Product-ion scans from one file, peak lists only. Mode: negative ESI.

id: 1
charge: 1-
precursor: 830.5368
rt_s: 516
MZ: [78.9588, 96.9696, 255.2323, 305.2504, 306.2511, 307.2552]
ab: [240, 1000, 58, 15, 28, 10]

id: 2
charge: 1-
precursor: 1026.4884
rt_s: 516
MZ: [78.9587, 96.9696, 176.9362, 194.9465, 198.9174, 303.2418, 353.0079, 481.7412, 830.5403, 836.5443, 852.1116]
ab: [292, 1000, 217, 232, 73, 19, 20, 18, 117, 18, 18]

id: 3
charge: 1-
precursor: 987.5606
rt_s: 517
MZ: [78.9588, 96.9600, 103.8881, 115.8951, 152.9958, 159.8071, 222.9020, 223.0011, 241.0120, 283.2642, 297.0384, 307.2642, 419.2581, 581.3091, 889.5854, 890.5891]
ab: [38, 298, 21, 18, 118, 20, 20, 107, 281, 300, 25, 396, 137, 33, 1000, 44]

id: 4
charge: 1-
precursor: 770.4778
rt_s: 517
MZ: [83.9167, 96.9698, 134.1557, 140.0112, 253.2176, 417.7739, 418.2770, 436.2824, 672.5010]
ab: [10, 11, 11, 17, 1000, 11, 37, 78, 170]

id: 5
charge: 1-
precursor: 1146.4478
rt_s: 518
MZ: [96.9696, 180.1232, 198.9177, 216.9287, 261.1392, 299.2727, 314.9052]
ab: [379, 51, 629, 1000, 54, 55, 203]

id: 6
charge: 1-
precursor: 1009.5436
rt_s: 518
MZ: [115.0486, 152.9959, 241.0122, 283.2638, 306.8062, 307.2638, 343.4127, 424.2485, 445.3744, 561.2904, 648.3693, 724.9963, 889.5872]
ab: [50, 119, 292, 425, 65, 290, 64, 64, 58, 56, 59, 52, 1000]

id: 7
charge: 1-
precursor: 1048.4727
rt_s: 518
MZ: [78.9588, 96.9697, 107.0931, 177.8086, 198.9177, 216.9286, 352.1887, 576.2633, 830.8315]
ab: [134, 552, 60, 62, 602, 1000, 70, 77, 69]

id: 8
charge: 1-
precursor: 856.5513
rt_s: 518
MZ: [78.9587, 96.9696, 255.2328, 281.2494, 282.2521, 305.2497, 306.2517, 307.2559, 796.5818]
ab: [282, 1000, 13, 45, 27, 53, 57, 25, 23]

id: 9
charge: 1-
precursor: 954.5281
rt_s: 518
MZ: [78.9588, 96.9696, 176.9361, 181.9426, 194.9469, 281.2483, 537.4093, 771.1814, 856.5500]
ab: [281, 1000, 163, 10, 109, 16, 12, 10, 46]

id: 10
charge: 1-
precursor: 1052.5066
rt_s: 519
MZ: [78.9588, 96.9696, 176.9360, 194.9467, 210.2429, 255.2326, 433.7845, 856.5516, 902.5922]
ab: [332, 1000, 258, 280, 14, 15, 18, 172, 16]

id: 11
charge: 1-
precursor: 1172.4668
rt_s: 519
MZ: [96.9696, 176.9363, 184.9033, 194.9465, 198.9180, 216.9286, 314.9059, 589.9150, 656.6505, 761.5878, 955.3823, 1117.4404]
ab: [410, 42, 33, 38, 611, 1000, 157, 40, 36, 36, 37, 36]

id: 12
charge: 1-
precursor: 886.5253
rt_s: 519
MZ: [78.9588, 88.0975, 96.9601, 96.9693, 152.9960, 281.2493, 283.2644, 284.2647, 417.2396, 419.2572, 432.6789, 437.2681, 449.1680, 701.5155, 702.5233, 788.5491]
ab: [243, 14, 25, 36, 532, 342, 1000, 20, 82, 442, 19, 153, 16, 569, 34, 263]

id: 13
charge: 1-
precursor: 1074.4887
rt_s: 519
MZ: [78.9587, 96.9697, 164.9571, 176.9364, 194.9467, 198.9183, 209.7579, 216.9285, 287.1910, 314.9047, 335.6618, 340.9988, 446.2370, 453.7361, 516.3926, 548.9094, 719.7875]
ab: [265, 539, 28, 50, 47, 624, 30, 1000, 27, 39, 33, 27, 29, 25, 26, 28, 30]

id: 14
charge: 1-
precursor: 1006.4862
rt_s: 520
MZ: [74.0753, 78.9587, 96.9701, 152.9960, 213.1367, 281.2474, 283.2647, 417.2453, 419.2551, 660.9372, 701.5140, 788.5493, 810.5333, 954.1210]
ab: [113, 230, 118, 601, 116, 184, 738, 204, 494, 144, 553, 729, 1000, 167]

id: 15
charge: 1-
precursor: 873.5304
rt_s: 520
MZ: [96.9600, 112.9858, 152.9958, 281.2489, 282.2524, 283.2349, 283.2647, 309.2798, 419.2561, 493.2950, 511.3062, 518.0032, 578.3860, 741.7797, 775.5528, 776.5527, 785.1700]
ab: [68, 113, 105, 1000, 22, 17, 360, 51, 17, 23, 17, 11, 10, 10, 553, 15, 12]

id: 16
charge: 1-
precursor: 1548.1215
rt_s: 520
MZ: [152.9960, 266.2281, 281.2484, 283.2644, 417.2411, 419.2581, 424.8363, 437.2662, 701.5142, 788.5490, 1110.4498]
ab: [281, 26, 388, 1000, 62, 416, 28, 185, 895, 539, 41]

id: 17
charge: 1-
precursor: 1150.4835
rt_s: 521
MZ: [96.9696, 148.8366, 150.0216, 176.9361, 194.9464, 194.9648, 305.7696, 334.8726, 839.0204, 856.5469]
ab: [1000, 76, 81, 383, 351, 83, 80, 81, 93, 661]

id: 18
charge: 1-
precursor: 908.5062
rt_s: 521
MZ: [78.9589, 88.9483, 96.9697, 98.0320, 152.9960, 224.7386, 280.3092, 281.2490, 283.2635, 302.2753, 419.2554, 437.2629, 527.1306, 701.5198, 788.5533, 810.5308, 890.4521]
ab: [188, 144, 289, 128, 292, 140, 147, 360, 1000, 154, 378, 240, 183, 359, 227, 699, 178]

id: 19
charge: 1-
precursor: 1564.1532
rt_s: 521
MZ: [255.2331, 281.2487, 480.3103, 558.4620, 744.5574, 745.5679, 804.5756, 854.4042, 1197.3114, 1539.9199]
ab: [492, 1000, 44, 11, 930, 16, 14, 12, 13, 13]

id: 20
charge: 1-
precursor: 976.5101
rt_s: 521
MZ: [78.9587, 91.9922, 96.9696, 177.1204, 198.9181, 202.1431, 216.9287, 344.7331, 829.9028]
ab: [339, 49, 774, 45, 1000, 47, 798, 51, 52]

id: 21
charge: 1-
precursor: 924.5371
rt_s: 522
MZ: [69.9467, 78.9587, 80.0500, 96.9697, 164.9572, 216.1075, 283.8418, 729.6122, 832.0078]
ab: [27, 172, 30, 1000, 861, 29, 30, 31, 39]

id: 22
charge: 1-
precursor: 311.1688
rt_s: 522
MZ: [54.7081, 65.2696, 76.8726, 100.7712, 108.5269, 133.4579, 311.1693]
ab: [24, 21, 26, 29, 24, 27, 1000]

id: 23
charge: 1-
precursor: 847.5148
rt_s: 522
MZ: [64.0038, 73.0693, 148.8711, 255.2325, 276.7758, 538.9930, 614.8293, 769.2352]
ab: [526, 561, 556, 1000, 646, 640, 749, 740]

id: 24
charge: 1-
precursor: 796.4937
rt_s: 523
MZ: [59.0864, 78.9587, 79.9747, 82.0919, 86.0452, 204.1953, 253.2179, 255.2324, 279.2330, 281.2488, 282.2537, 436.2821, 698.5148]
ab: [18, 44, 22, 22, 22, 25, 478, 102, 1000, 196, 35, 100, 344]

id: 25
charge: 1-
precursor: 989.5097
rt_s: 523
MZ: [139.8786, 156.0882, 759.0529, 810.4589]
ab: [622, 694, 780, 1000]

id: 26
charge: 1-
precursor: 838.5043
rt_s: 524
MZ: [65.0958, 78.9586, 196.0394, 200.1405, 255.2333, 283.2659, 305.1181, 305.2490, 306.2516, 311.2961, 362.7065, 409.7817, 452.2779, 619.6927, 696.8077, 735.2133, 740.5255, 786.5370]
ab: [13, 27, 24, 14, 354, 21, 13, 1000, 24, 25, 14, 14, 70, 14, 14, 13, 214, 16]

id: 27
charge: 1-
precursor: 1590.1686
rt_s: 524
MZ: [124.0632, 133.0038, 150.7269, 187.8316, 193.9817, 202.7083, 230.2684, 253.2145, 255.2338, 273.5988, 281.2488, 506.3220, 744.5556, 770.5709, 996.0617, 1494.2468]
ab: [12, 12, 14, 14, 14, 12, 14, 14, 150, 15, 1000, 25, 413, 408, 25, 23]

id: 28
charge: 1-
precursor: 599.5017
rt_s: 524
MZ: [61.9879]
ab: [1000]

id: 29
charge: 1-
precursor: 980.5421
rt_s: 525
MZ: [78.9587, 96.9696, 143.0079, 176.9363, 194.9468, 518.5777, 626.3470]
ab: [268, 1000, 18, 161, 119, 22, 20]

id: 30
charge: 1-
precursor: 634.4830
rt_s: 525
MZ: [78.9588, 96.9601, 96.9696, 250.1342, 289.7469, 508.2758]
ab: [236, 324, 1000, 12, 11, 11]

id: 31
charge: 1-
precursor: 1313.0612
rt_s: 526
MZ: [117.1355, 122.1523, 160.0797, 281.2493, 283.2665, 447.4298, 775.5534, 790.4556, 932.5107, 1288.8232]
ab: [105, 104, 117, 971, 148, 105, 1000, 138, 137, 142]

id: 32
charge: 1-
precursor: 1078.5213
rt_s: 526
MZ: [78.9588, 96.9696, 176.9359, 184.0562, 194.9466, 269.1971, 281.2490, 411.2183, 711.7977, 882.5665]
ab: [426, 1000, 267, 25, 217, 21, 44, 20, 28, 112]

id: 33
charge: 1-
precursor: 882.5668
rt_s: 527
MZ: [78.9588, 96.9697, 281.2491]
ab: [292, 1000, 50]

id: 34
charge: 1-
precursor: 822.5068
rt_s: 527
MZ: [63.8850, 95.8972, 96.9701, 134.0661, 279.2331, 281.2491, 462.2998, 472.0795, 527.7165, 540.1865, 724.5369]
ab: [28, 30, 35, 35, 1000, 286, 45, 36, 38, 39, 240]

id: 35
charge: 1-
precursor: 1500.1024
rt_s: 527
MZ: [106.9359, 152.6158, 156.1842, 180.3592, 206.3350, 266.0565, 294.0860, 305.2483, 420.3976, 539.3268, 740.5253, 741.5222]
ab: [211, 195, 234, 205, 200, 202, 209, 1000, 227, 259, 501, 492]

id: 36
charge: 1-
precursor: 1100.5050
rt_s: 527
MZ: [76.9327, 78.9586, 96.9696, 119.0738, 181.9392, 198.9183, 216.9285, 314.9064, 707.9125, 763.2833]
ab: [46, 287, 584, 49, 45, 836, 1000, 49, 51, 56]

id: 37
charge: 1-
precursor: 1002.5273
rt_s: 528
MZ: [78.9586, 96.9696, 164.1396, 198.9181, 216.9283, 359.7137, 700.5076]
ab: [382, 797, 59, 1000, 724, 60, 59]

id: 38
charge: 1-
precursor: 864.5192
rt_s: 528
MZ: [78.9586, 96.9700, 140.0114, 152.9959, 196.0383, 241.0115, 281.2487, 282.2515, 283.2641, 284.2679, 305.2489, 306.2523, 311.2957, 478.2939, 766.5432, 767.5500]
ab: [32, 18, 39, 44, 35, 18, 471, 14, 33, 13, 1000, 16, 14, 50, 253, 12]

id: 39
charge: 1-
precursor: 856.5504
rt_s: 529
MZ: [78.9588, 96.9696, 281.2491]
ab: [286, 1000, 28]

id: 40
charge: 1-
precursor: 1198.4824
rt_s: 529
MZ: [92.9276, 96.9696, 176.9356, 194.9464, 198.9182, 216.9286, 265.7144, 314.9049, 964.3665]
ab: [35, 356, 70, 63, 669, 1000, 41, 85, 50]

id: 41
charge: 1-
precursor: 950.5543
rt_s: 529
MZ: [78.9586, 96.9697, 164.9571, 169.1386, 292.7424, 306.0764, 439.2237, 586.0725, 847.2996]
ab: [177, 1000, 724, 41, 39, 40, 42, 47, 49]

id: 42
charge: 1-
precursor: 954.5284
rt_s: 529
MZ: [78.0043, 78.9587, 89.9707, 96.9697, 176.9360, 194.9467, 300.8394, 327.8693, 361.9944, 608.4237, 698.7327, 856.5537, 952.2148]
ab: [13, 235, 13, 1000, 207, 113, 16, 17, 19, 16, 16, 21, 19]

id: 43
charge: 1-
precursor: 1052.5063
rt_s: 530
MZ: [78.9588, 96.9696, 112.9576, 150.1793, 176.9357, 194.9479, 194.9624, 205.0140, 277.3275, 602.9479, 856.5505]
ab: [283, 1000, 44, 29, 245, 252, 36, 33, 38, 37, 227]

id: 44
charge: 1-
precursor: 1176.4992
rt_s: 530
MZ: [96.9697, 141.1292, 176.9366, 194.9468, 351.9083, 359.0327, 376.6712, 413.3472, 539.4779, 784.6955, 882.5646, 1124.0962]
ab: [1000, 91, 308, 378, 83, 91, 84, 84, 86, 84, 406, 83]

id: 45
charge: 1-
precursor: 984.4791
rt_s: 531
MZ: [78.9587, 96.9696, 111.9317, 120.8787, 154.0283, 168.2160, 198.9186, 281.2487, 305.2491, 306.2509, 709.7041, 766.5418, 880.9271, 886.5029]
ab: [78, 249, 58, 65, 57, 60, 129, 361, 1000, 70, 82, 450, 83, 282]

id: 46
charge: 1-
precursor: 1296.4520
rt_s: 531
MZ: [96.9696, 109.9117, 172.0022, 198.9185, 216.9282, 249.3091, 314.9045, 317.3150, 428.1873, 454.9854, 464.7229, 705.8106, 859.3763, 1191.9541]
ab: [278, 53, 54, 344, 1000, 56, 106, 63, 58, 57, 67, 68, 60, 77]

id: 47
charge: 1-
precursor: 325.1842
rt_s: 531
MZ: [59.9374, 159.8612, 212.8668, 275.0547, 325.1846]
ab: [11, 13, 15, 14, 1000]

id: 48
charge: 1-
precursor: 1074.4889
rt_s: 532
MZ: [78.9586, 91.0694, 96.9698, 110.0757, 176.9362, 198.9175, 216.9285, 283.8682, 340.7073, 392.3094, 1051.1332]
ab: [269, 64, 544, 50, 70, 506, 1000, 63, 58, 70, 63]

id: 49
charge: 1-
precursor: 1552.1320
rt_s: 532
MZ: [156.9616, 170.8436, 199.6793, 213.8261, 281.2486, 305.2483, 320.2450, 406.3447, 501.4231, 766.5453, 878.0801, 1065.0439]
ab: [95, 88, 118, 109, 324, 1000, 127, 155, 152, 568, 156, 176]

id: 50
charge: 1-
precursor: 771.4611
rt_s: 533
MZ: [69.0135, 78.9586, 96.9599, 152.9958, 255.2329, 281.2489, 282.2519, 391.2276, 409.2362, 417.2420, 426.4041, 435.2515, 539.5622, 578.1635, 615.7680, 673.4868, 725.1808]
ab: [35, 319, 74, 599, 918, 1000, 236, 314, 183, 156, 44, 65, 45, 43, 44, 409, 44]

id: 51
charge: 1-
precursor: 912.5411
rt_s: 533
MZ: [78.9587, 96.9693, 152.9958, 281.2472, 283.2650, 307.2641, 309.2808, 419.2560, 437.2695, 531.9561, 727.5333, 728.5396, 814.5604]
ab: [272, 82, 762, 170, 1000, 486, 137, 331, 102, 92, 971, 97, 431]

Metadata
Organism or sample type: Homo sapiens
Mass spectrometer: Thermo Q Exactive Orbitrap
Sample: strain: LNCaP AI; material: LNCaP AI cells; extract: butanol-methanol (1:1); method: negative polarity, reversed-phase C18; chromatography: Reversed phase; Acquity CSH C18 (100 x 2.1mm, 1.7um)
Project: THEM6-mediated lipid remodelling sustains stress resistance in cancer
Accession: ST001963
